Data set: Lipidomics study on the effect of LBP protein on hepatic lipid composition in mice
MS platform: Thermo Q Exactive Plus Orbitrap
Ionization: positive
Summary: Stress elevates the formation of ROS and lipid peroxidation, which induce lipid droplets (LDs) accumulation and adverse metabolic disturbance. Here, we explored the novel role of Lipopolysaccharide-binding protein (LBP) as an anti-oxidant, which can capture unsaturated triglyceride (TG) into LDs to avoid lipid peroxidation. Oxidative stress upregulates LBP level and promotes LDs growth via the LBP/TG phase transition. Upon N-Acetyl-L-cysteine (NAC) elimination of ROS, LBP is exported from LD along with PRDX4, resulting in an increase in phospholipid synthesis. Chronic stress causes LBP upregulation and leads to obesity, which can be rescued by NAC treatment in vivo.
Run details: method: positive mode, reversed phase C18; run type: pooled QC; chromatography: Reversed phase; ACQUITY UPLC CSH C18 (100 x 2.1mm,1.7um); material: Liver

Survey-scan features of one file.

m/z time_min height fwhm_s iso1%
566.5530 11.62 1.7e7 6 36
339.2907 11.62 1.5e7 6 25
641.5142 11.64 2.4e8 7 43
657.4888 11.64 2.4e7 7 47
619.5328 11.64 1.7e7 6 41
664.5907 11.64 1.3e7 7 45
746.5730 11.70 5.1e7 9 46
796.5885 11.74 3.8e7 6 50
691.5305 11.76 2.1e7 5 46
686.5755 11.76 1.5e7 6 47
799.6727 11.87 3.4e7 7 52
840.6518 11.87 1.5e7 7 53
667.5308 11.90 3.3e7 7 45
662.5758 11.90 2.9e7 7 49
802.6362 11.92 1.1e7 8 45
773.6572 11.94 5.0e7 8 48
795.6393 11.94 1.9e7 6 50
780.5941 11.96 1.2e7 6 49
691.5311 12.10 2.6e7 7 47
686.5761 12.10 2.0e7 6 47
688.5913 12.16 1.5e7 7 44
758.2260 12.19 3.1e8 5 74
693.5464 12.19 1.9e7 7 46
790.6355 12.39 2.4e7 7 49
813.6883 12.41 8.5e8 6 53
835.6698 12.41 1.4e8 6 54
1626.3690 12.41 1.4e7 5 102
816.6511 12.45 3.5e7 11 50
667.5309 12.45 2.0e7 6 47
662.5752 12.47 1.1e8 6 47
787.6723 12.49 1.3e9 6 50
612.5593 12.49 1.3e8 6 42
617.5147 12.49 6.3e7 8 41
1574.3368 12.49 1.3e7 6 89
577.5212 12.49 1.3e7 7 46
313.2749 12.49 1.2e7 7 21
809.6543 12.51 9.2e7 9 51
638.5754 12.55 2.5e8 6 44
339.2908 12.55 3.3e7 8 22
603.5378 12.55 1.6e7 7 44
643.5303 12.56 1.5e8 6 44
659.5047 12.56 1.7e7 7 43
1264.0712 12.56 1.2e7 6 86
664.5913 12.69 3.0e7 6 48
669.5463 12.69 2.6e7 7 45
774.6048 12.72 1.5e7 8 47
620.6011 12.74 3.8e7 5 43
642.5833 12.74 1.8e7 6 44
602.5904 12.74 1.6e7 5 43
594.5852 12.78 3.6e7 6 44
576.5742 12.78 1.7e7 6 43
616.5674 12.80 2.1e7 6 43
832.6677 12.80 1.6e7 7 56
810.6864 12.80 1.4e7 7 55
668.5989 12.85 2.1e7 7 47
646.6169 12.87 2.8e7 7 46
806.6515 12.89 3.7e7 7 51
784.6699 12.89 2.6e7 7 53
620.6007 12.93 2.1e7 7 45
642.5828 12.93 2.1e7 7 44
269.2274 12.96 3.1e7 8 22
669.5462 12.96 1.4e7 7 46
801.6883 13.05 2.1e8 7 51
823.6701 13.05 6.6e7 7 51
832.2445 13.13 2.4e8 6 79
766.6595 13.13 1.4e7 13 50
269.2275 13.15 3.4e7 6 23
771.6148 13.15 1.5e7 13 51
656.5993 13.29 1.1e7 7 46
630.5835 13.35 1.4e7 7 45
608.6013 13.35 1.3e7 7 43
647.4625 13.42 1.7e8 7 46
749.5515 13.49 2.3e7 7 56
744.5965 13.51 3.6e7 7 55
727.5700 13.51 1.8e7 7 55
619.5307 13.51 1.7e7 7 42
772.6281 13.51 1.3e7 7 55
815.7040 13.58 5.2e8 7 53
837.6855 13.58 1.3e8 8 52
670.6144 13.78 7.3e7 7 46
648.6326 13.80 1.8e8 7 46
630.6219 13.80 7.2e7 7 47
1318.2389 13.80 1.5e7 7 91
622.6167 13.87 2.0e8 7 45
604.6059 13.87 9.3e7 7 44
644.5988 13.89 6.8e7 8 44
1266.2074 13.89 2.1e7 7 95
906.2636 13.91 2.2e8 5 89
834.6833 13.94 1.7e7 7 59
812.7012 13.94 1.4e7 7 55
670.6149 14.00 1.5e7 7 45
829.7197 14.09 1.3e7 6 56
269.2275 14.10 2.2e9 7 22
213.1648 14.10 2.6e7 7 12
201.1647 14.10 1.6e7 6 18
525.4690 14.10 1.3e7 7 32
814.6750 14.24 7.6e7 7 59
636.6329 14.39 6.8e7 5 44
658.6148 14.39 4.2e7 7 44
618.6221 14.39 2.8e7 5 44
647.5625 14.53 1.2e7 7 43
980.2835 14.62 1.8e8 7 96
269.2276 14.65 2.0e7 7 20
672.6301 14.83 5.7e7 7 47
650.6483 14.85 1.3e8 7 48
632.6376 14.85 5.8e7 7 45
812.6590 14.97 3.9e8 5 59
795.6327 14.97 1.4e8 5 59
817.6134 14.97 9.7e7 7 59
840.6899 14.97 6.3e7 7 65
269.2275 15.12 1.9e8 7 22
1054.3022 15.17 2.1e8 5 100
972.7755 15.21 3.0e7 5 64
977.7311 15.21 1.6e7 5 60
972.7752 15.37 3.9e7 6 62
1440.9965 15.37 2.9e7 8 85
573.4903 15.37 1.2e7 8 42
1467.0109 15.43 2.1e8 7 89
599.5062 15.43 1.8e8 7 45
1449.9853 15.43 5.7e7 7 90
966.7592 15.43 1.7e7 8 70
814.6956 15.43 1.2e7 12 62
943.7619 15.45 3.9e7 11 -
1471.9641 15.45 2.6e7 10 87
992.7750 15.47 5.8e7 6 72
840.7113 15.49 2.5e7 21 62
938.7842 15.49 2.1e7 6 66
942.7584 15.51 5.5e7 11 -
1493.0266 15.53 2.7e7 7 97
764.6798 15.53 2.4e7 6 52
866.7270 15.55 3.9e7 25 61
790.6954 15.55 2.0e7 14 54
1128.3212 15.59 1.9e8 5 110
916.7431 15.59 2.6e7 19 64
890.7274 15.61 1.8e7 6 60
968.7743 15.69 7.0e7 7 68
890.7842 15.72 4.0e7 6 59
1443.0116 15.75 1.3e7 8 95
892.7427 15.77 1.8e8 7 61
942.7585 15.77 7.2e7 6 67
1469.0266 15.78 9.0e7 8 89
599.5064 15.78 4.5e7 9 43
601.5221 15.78 3.9e7 9 43
1452.0001 15.78 2.3e7 9 96
918.7580 15.81 3.5e8 8 66
944.7738 15.84 3.5e8 7 67
1495.0424 15.84 1.8e7 9 97
973.8080 15.84 1.4e7 7 40
830.7270 15.88 1.3e7 7 57
1202.3404 15.90 1.6e8 4 116
968.7744 15.92 2.8e8 4 71
994.7910 15.92 4.7e7 6 77
816.7114 15.92 3.3e7 8 60
973.7301 15.92 1.4e7 4 70
868.7426 15.96 3.6e8 16 62
873.6985 15.96 2.1e7 8 58
923.7143 15.96 1.3e7 8 74
842.7271 15.97 1.9e8 7 59
776.7532 15.97 1.2e7 4 64
899.7140 15.99 2.9e7 11 68
766.6958 15.99 2.7e7 5 50
856.7428 15.99 1.7e7 16 -
906.7587 16.01 3.0e7 5 68
792.7114 16.03 9.0e7 6 57
932.7745 16.03 1.6e7 6 72
818.7270 16.04 3.7e8 5 58
823.6824 16.04 1.2e7 5 60
892.8003 16.06 2.9e7 4 55
997.8096 16.06 1.1e7 8 85
894.7583 16.08 7.2e8 16 60
1471.0426 16.08 2.4e7 7 94
844.7426 16.10 9.8e8 8 59
944.7741 16.10 4.2e8 4 69
970.7903 16.10 1.7e8 5 72
601.5223 16.10 2.5e7 7 44
914.8220 16.10 1.5e7 8 -
949.7305 16.10 1.3e7 6 90
849.6979 16.11 1.7e7 9 64
915.8253 16.11 1.5e7 7 21
928.8366 16.11 1.5e7 8 63
870.7583 16.15 1.5e9 16 62
1277.3595 16.15 1.6e8 4 98
1276.3587 16.15 1.2e8 4 -
875.7134 16.15 4.1e7 7 55
217.6862 16.15 1.8e7 15 20
269.2275 16.15 1.7e7 5 -
940.8374 16.18 2.7e7 16 -
882.7583 16.18 2.3e7 9 59
888.7696 16.21 1.3e7 6 69
920.7740 16.22 2.4e9 6 65
990.8538 16.22 3.0e7 6 58
230.1899 16.22 2.7e7 6 -
1004.8695 16.22 2.5e7 6 61
230.4407 16.22 1.8e7 6 -
230.1972 16.22 1.4e7 6 -
946.7896 16.24 5.9e8 8 69
970.7902 16.24 4.1e7 6 67
925.7292 16.24 4.0e7 8 69
951.7458 16.26 1.4e7 10 70
832.7428 16.28 6.1e7 5 50
954.8522 16.28 2.4e7 16 64
941.8405 16.28 2.0e7 15 -
876.7173 16.29 2.0e7 9 -
858.7586 16.31 1.7e8 5 62
884.7740 16.33 1.0e8 7 63
1351.3781 16.37 1.1e8 4 112
1350.3776 16.37 7.6e7 4 -
908.7733 16.37 5.8e7 5 65
951.8166 16.37 2.6e7 9 40
896.7734 16.38 2.9e9 6 64
922.7887 16.38 1.5e9 6 67
972.8055 16.38 9.7e7 10 66
966.8526 16.38 3.6e7 6 71
980.8680 16.38 3.4e7 6 63
224.1897 16.38 3.0e7 6 -
900.7883 16.38 2.5e7 11 16
927.7435 16.38 2.3e7 11 67
224.1967 16.38 2.0e7 5 -
224.4404 16.38 2.0e7 6 -
934.7887 16.38 2.0e7 8 70
992.8698 16.38 2.0e7 6 70
1006.8852 16.38 1.6e7 5 78
230.6934 16.38 1.5e7 6 24
998.8209 16.38 1.5e7 8 72
224.4475 16.38 1.3e7 5 -
901.7288 16.40 4.3e7 10 57
794.7262 16.42 1.3e8 4 52
890.8233 16.42 1.4e7 5 59
904.8352 16.42 1.2e7 5 -
820.7421 16.43 9.2e8 5 57
547.4742 16.43 1.2e7 5 45
846.7582 16.45 4.1e9 5 60
211.6862 16.45 5.4e7 5 18
916.8373 16.45 4.4e7 4 55
930.8524 16.45 3.4e7 5 64
211.9369 16.45 3.2e7 5 -
1676.4859 16.45 3.0e7 4 -
851.7137 16.45 2.8e7 5 67
211.6926 16.45 2.4e7 5 -
549.4901 16.45 1.6e7 8 45
1650.4723 16.45 1.1e7 3 -
575.5061 16.47 3.5e7 11 44
573.4903 16.47 2.4e7 5 56
601.5223 16.47 1.8e7 7 40
1701.4980 16.47 1.5e7 4 134
211.9434 16.47 1.4e7 5 -
872.7740 16.50 5.9e9 6 61
218.1900 16.50 7.0e7 6 20
218.4408 16.50 4.3e7 6 -
877.7291 16.50 3.7e7 7 55
218.1968 16.50 3.3e7 7 22
855.7481 16.50 2.5e7 6 85
218.4475 16.50 2.1e7 6 -
599.5063 16.50 2.0e7 5 45
956.8686 16.52 5.0e7 7 54
942.8528 16.52 4.9e7 7 72
1727.5110 16.52 1.9e7 8 107
269.2274 16.52 1.5e7 8 -
910.7891 16.55 2.5e7 12 64
922.7895 16.57 2.5e9 5 66
896.7743 16.57 3.5e8 4 68
948.8054 16.57 3.5e8 7 72
1425.3972 16.57 4.8e7 4 121
1424.3956 16.57 3.2e7 4 -
230.6937 16.57 2.6e7 5 -
927.7460 16.57 2.1e7 5 67
992.8684 16.57 2.0e7 4 94
1006.8853 16.57 2.0e7 4 70
230.7010 16.57 1.8e7 5 -
230.9444 16.57 1.7e7 5 -
932.8465 16.57 1.5e7 4 69
808.7428 16.60 1.5e7 4 51
834.7585 16.62 1.6e8 6 57
974.8212 16.62 3.8e7 10 63
860.7741 16.64 8.7e8 4 59
930.8505 16.64 1.7e7 5 60
886.7897 16.65 3.8e8 5 64
950.8204 16.65 3.7e8 8 66
929.7605 16.65 3.2e7 6 59
924.8051 16.67 2.5e9 6 65
994.8846 16.67 3.0e7 5 70
231.1975 16.67 2.6e7 6 22
1008.9012 16.67 2.2e7 6 80
231.2049 16.67 1.7e7 6 23
231.4483 16.67 1.7e7 6 -
898.7898 16.69 3.6e9 5 63
968.8686 16.69 4.4e7 5 68
224.6937 16.69 4.1e7 5 -
903.7448 16.69 3.5e7 5 58
982.8840 16.69 3.0e7 5 84
224.9445 16.69 2.6e7 5 -
912.8051 16.71 3.4e7 7 64
224.7008 16.71 2.6e7 5 -
936.8053 16.71 2.3e7 7 59
224.9515 16.71 1.6e7 5 -
858.8303 16.71 1.2e7 6 63
881.7624 16.71 1.1e7 5 68
976.8364 16.73 4.4e7 8 73
1499.4167 16.73 2.9e7 6 136
1498.4153 16.73 1.8e7 3 -
848.7742 16.74 4.0e9 5 60
822.7585 16.74 4.6e8 5 60
549.4903 16.74 4.8e7 4 33
212.1900 16.74 4.4e7 5 18
918.8529 16.74 3.6e7 4 67
932.8678 16.74 3.2e7 6 69
212.4408 16.74 2.6e7 4 -
1679.5134 16.74 2.6e7 4 133
853.7303 16.74 1.6e7 3 -
575.5059 16.76 6.1e7 8 41
577.5218 16.76 3.9e7 12 -
212.1965 16.76 2.6e7 4 -
603.5373 16.76 2.2e7 8 41
212.4472 16.76 1.5e7 4 -
218.7009 16.78 3.9e7 7 17
1705.5298 16.78 3.2e7 6 136
218.9517 16.78 2.2e7 7 -
958.8848 16.80 6.0e7 7 73
875.8698 16.80 3.4e7 6 -
874.7896 16.81 6.6e9 7 61
1731.5450 16.81 4.6e7 5 134
301.5418 16.81 2.7e7 4 -
218.6943 16.82 9.8e7 5 18
218.9450 16.82 5.9e7 7 -
944.8678 16.82 5.8e7 7 71
601.5223 16.82 5.5e7 6 38
857.7643 16.82 2.4e7 7 47
875.7121 16.82 2.1e7 5 -
879.7459 16.83 1.9e7 10 67
1757.5578 16.84 1.7e7 10 124
883.7769 16.85 1.3e7 6 65
900.8049 16.86 3.0e9 5 62
225.1980 16.86 4.1e7 6 18
225.4487 16.86 2.6e7 6 -
225.2049 16.86 1.7e7 6 -
976.8360 16.87 3.9e7 5 79
970.8849 16.87 3.6e7 6 66
984.9008 16.87 3.2e7 6 68
912.8060 16.87 2.8e7 5 79
905.7595 16.87 2.5e7 5 67
950.8208 16.89 2.3e8 4 73
1573.4342 16.90 4.0e7 5 141
1572.4330 16.90 2.5e7 4 -
926.8204 16.92 1.9e9 10 66
862.7895 16.92 1.3e9 6 60
231.7016 16.92 2.4e7 10 19
996.9000 16.92 2.2e7 10 74
932.8670 16.92 2.0e7 6 61
215.6941 16.92 1.6e7 5 18
872.7741 16.92 1.6e7 12 -
231.9524 16.92 1.5e7 10 -
1010.9177 16.92 1.5e7 9 82
563.5059 16.92 1.4e7 4 41
836.7738 16.94 1.8e8 6 58
589.5218 16.94 1.3e7 6 48
867.7456 16.94 1.2e7 5 51
888.8051 16.96 9.5e8 5 63
222.1981 16.96 1.3e7 5 -
952.8362 16.98 4.8e8 8 70
914.8211 16.98 1.4e8 6 66
978.8529 16.98 7.8e7 6 69
886.8626 16.98 4.1e7 5 60
369.3532 16.98 2.6e7 4 33
912.8774 16.98 1.4e7 4 63
868.8514 16.98 1.2e7 5 78
931.7765 16.99 3.3e7 8 77
940.8361 16.99 2.0e7 5 72
957.7927 16.99 1.4e7 6 62
860.8471 17.01 5.8e7 5 62
269.2276 17.01 1.1e7 2 -
1648.4539 17.02 2.2e7 4 96
881.7597 17.02 1.7e7 13 -
946.8833 17.04 5.5e7 9 -
1761.5916 17.04 2.0e7 9 -
1763.5954 17.04 1.7e7 9 -
948.8879 17.04 1.3e7 9 -
859.7784 17.04 1.2e7 7 59
876.8053 17.05 6.4e9 8 61
603.5378 17.05 8.9e7 7 37
219.1977 17.05 6.7e7 8 20
1735.5752 17.05 5.7e7 7 135
219.2046 17.05 4.3e7 8 18
219.4484 17.05 4.2e7 7 -
219.4553 17.05 2.6e7 8 -
577.5217 17.07 1.2e8 7 41
850.7896 17.09 1.0e9 6 60
960.8992 17.09 5.2e7 9 81
947.8861 17.09 4.3e7 8 -
876.9056 17.09 4.1e7 8 64
876.8853 17.09 3.8e7 8 62
1709.5587 17.09 2.9e7 6 105
1762.5959 17.09 2.3e7 9 -
551.5060 17.09 1.4e7 6 40
934.8844 17.09 1.3e7 7 62
824.7745 17.10 5.1e7 5 64
902.8204 17.13 2.3e9 9 63
225.7086 17.13 1.7e7 8 20
225.7015 17.13 2.7e7 9 19
225.9523 17.13 1.7e7 10 -
986.9156 17.14 2.4e7 5 65
